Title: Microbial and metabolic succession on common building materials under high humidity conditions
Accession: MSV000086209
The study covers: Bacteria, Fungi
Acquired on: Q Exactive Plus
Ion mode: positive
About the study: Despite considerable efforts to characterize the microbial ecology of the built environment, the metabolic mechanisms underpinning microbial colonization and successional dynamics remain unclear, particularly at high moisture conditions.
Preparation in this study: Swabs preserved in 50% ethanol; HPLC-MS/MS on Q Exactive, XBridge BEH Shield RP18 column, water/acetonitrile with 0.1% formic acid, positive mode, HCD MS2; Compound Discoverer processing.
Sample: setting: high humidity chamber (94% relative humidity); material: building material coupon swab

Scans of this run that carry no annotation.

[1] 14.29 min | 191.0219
    59.0499   16
    84.9602   5
    105.9629   19
    110.0089   7
    113.9403   3
    125.9640   17
    126.9722   6
    128.0198   9
    137.9641   8
    149.0230   100
    149.9528   8
    150.0260   16
    154.9668   9
    163.0281   6
    172.9781   6

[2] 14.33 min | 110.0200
    56.9655   9
    70.0129   4
    72.9376   24
    77.9991   7
    79.0183   15
    87.0043   100
    88.0046   16
    88.0234   7
    90.9481   8
    96.0095   15
    97.0096   11

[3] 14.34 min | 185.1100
    69.0452   5
    75.0265   6
    84.9600   100
    98.9615   11
    99.9693   38
    102.9704   3
    107.0858   3
    113.9636   4
    114.9562   15
    115.9640   16
    116.9718   11
    117.9796   60
    125.9860   31
    127.9750   4
    139.9875   8
    143.0632   12
    143.9584   21
    143.9965   8
    161.9692   11
    167.0987   8
    185.1138   27

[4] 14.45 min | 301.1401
    84.9601   7
    113.9638   4
    189.0075   6
    198.8379   3
    206.8872   30
    207.1916   3
    207.8974   4
    208.8829   33
    218.8663   34
    219.8970   69
    224.8978   8
    226.8930   14
    236.8771   91
    236.9183   5
    237.8824   7
    237.9073   100
    254.8880   31
    255.8853   6
    255.9187   5
    301.1394   43

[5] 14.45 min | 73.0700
    55.2641   92
    56.0499   100
    61.6616   100
    61.8829   100
    68.0613   90

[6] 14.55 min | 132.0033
    72.9376   100
    73.0653   5
    88.0046   35
    89.0022   14
    90.9480   25
    97.0097   18
    98.0073   5
    113.9637   79
    115.9640   35
    117.9594   13

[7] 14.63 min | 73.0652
    54.0108   20
    55.2141   21
    59.6849   21
    59.9136   23
    60.2638   22
    73.0653   100

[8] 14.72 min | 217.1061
    55.0546   6
    69.0704   58
    83.0494   13
    83.0856   3
    89.0600   12
    90.9478   3
    96.9609   4
    101.0597   10
    111.0441   36
    111.1168   36
    128.9505   7
    129.9705   5
    130.9787   8
    131.0012   10
    132.9941   8
    145.9650   3
    148.9893   7
    149.0116   7
    155.0697   65
    156.0732   3
    157.9655   4
    158.9734   9
    173.0804   62
    175.9758   3
    176.9841   20
    177.0064   7
    199.0959   6
    217.1049   100

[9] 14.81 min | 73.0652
    56.0501   21
    66.9219   12
    69.2799   12
    73.0653   100

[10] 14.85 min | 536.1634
    50.9733   4
    62.0243   4
    73.0472   13
    104.0039   6
    106.8510   5
    149.0437   44
    167.0549   27
    195.8874   5
    206.1404   6
    281.0502   49
    299.0611   100
    300.0617   11
    458.0224   6

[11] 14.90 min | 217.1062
    55.0548   4
    57.0705   4
    69.0704   76
    71.0496   4
    72.9375   4
    83.0494   12
    83.0860   5
    89.0598   17
    90.9479   4
    101.0599   12
    111.0440   41
    111.1169   39
    128.9507   4
    129.0544   10
    129.9710   5
    130.9790   9
    131.0013   9
    132.9946   10
    148.9893   3
    149.0118   5
    155.0698   75
    157.9656   5
    158.9738   9
    173.0805   69
    176.9841   21
    177.0064   7
    199.0968   5
    217.1049   100

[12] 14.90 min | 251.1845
    59.0498   29
    98.9846   10
    101.0599   10
    120.0573   4
    149.0229   100
    177.0545   6
    192.9398   3
    194.9407   14
    210.9505   9
    211.0186   3
    212.9516   3
    214.9177   4
    228.9222   4

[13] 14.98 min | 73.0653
    51.5051   11
    56.0501   32
    73.0653   100
